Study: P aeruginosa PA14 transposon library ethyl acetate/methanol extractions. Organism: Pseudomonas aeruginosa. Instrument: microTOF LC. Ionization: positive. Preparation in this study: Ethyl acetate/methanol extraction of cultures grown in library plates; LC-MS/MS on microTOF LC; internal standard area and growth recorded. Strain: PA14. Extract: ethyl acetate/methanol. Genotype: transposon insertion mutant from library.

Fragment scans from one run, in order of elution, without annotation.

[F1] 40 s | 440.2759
137.0487:9 147.0759:22 166.0580:6 169.1378:15 211.1481:48 213.0864:8 217.1181:7 229.1567:11 230.1144:29 244.1315:100 245.1307:10 324.2270:6 326.2168:22 327.2112:6

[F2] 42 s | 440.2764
70.0687:13 147.0777:36 167.0780:14 169.1375:29 183.1500:74 184.1158:17 185.1757:11 211.1465:41 212.1518:16 229.1524:34 230.1143:38 241.8687:17 244.1321:100 245.1354:11

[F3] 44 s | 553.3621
87.0579:12 101.0753:10 147.0848:16 183.1532:19 211.1423:15 219.0950:13 227.0954:10 229.1585:70 232.0859:10 244.1334:100 245.1329:12 291.1745:10 325.1856:11 440.2614:13

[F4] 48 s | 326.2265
86.1028:14 88.0238:8 98.0541:9 98.9841:8 117.0747:8 146.0280:18 160.0186:7 163.0160:8 165.1471:8 172.0457:17 190.0365:24 211.1387:8 213.1255:100 214.1289:18

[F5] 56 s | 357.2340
70.0641:14 86.0944:13 130.0528:44 147.0812:35 148.0821:11 166.0658:6 199.1161:6 209.1057:6 211.1386:7 227.1061:19 240.1561:7 244.1326:100 245.1370:31 249.1089:6

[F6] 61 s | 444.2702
70.0687:12 140.0731:20 141.0777:12 184.1087:26 185.0978:12 195.0773:10 202.1233:18 212.1036:12 213.0920:20 215.1436:100 216.1435:11 230.1147:53 231.1142:11 264.1447:10

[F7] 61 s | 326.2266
71.0730:14 72.0814:19 98.0606:15 116.0731:15 127.8436:18 164.0762:13 167.0947:16 172.0417:21 190.0350:30 212.1222:15 213.1227:100 214.1136:14 298.1447:13 322.2100:12

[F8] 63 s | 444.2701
118.0841:11 140.0730:21 147.0836:9 184.1096:17 185.0956:10 197.1338:11 213.0993:11 215.1434:100 216.1349:14 230.1187:93 231.1158:18 244.1305:14 254.1146:9 359.7205:14

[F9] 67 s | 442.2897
70.0696:13 86.0852:10 136.0801:9 140.0687:11 147.0757:11 184.1188:21 185.0840:13 215.1380:34 230.1178:100 231.1181:22 244.1241:18 297.2863:12 323.1256:10 414.5063:9

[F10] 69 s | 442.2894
70.0717:11 167.0862:9 173.1385:8 188.0666:8 203.0757:10 211.1453:11 212.1033:17 213.1536:11 215.1564:8 230.1164:100 244.1272:17 308.0542:9 329.1693:10 363.1375:8

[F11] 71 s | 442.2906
116.0700:8 130.0510:9 167.0861:9 185.1663:30 197.1335:9 203.1029:8 213.0926:39 214.1412:9 227.1048:12 230.1163:100 244.1376:9 265.8408:8 330.1994:9 346.0457:8

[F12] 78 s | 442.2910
70.0681:19 86.1021:12 110.0718:5 169.1272:4 185.1037:5 185.1658:17 200.1337:6 213.0940:14 214.0911:5 230.1168:100 231.1211:9 244.1360:7 259.0659:5 330.1986:5
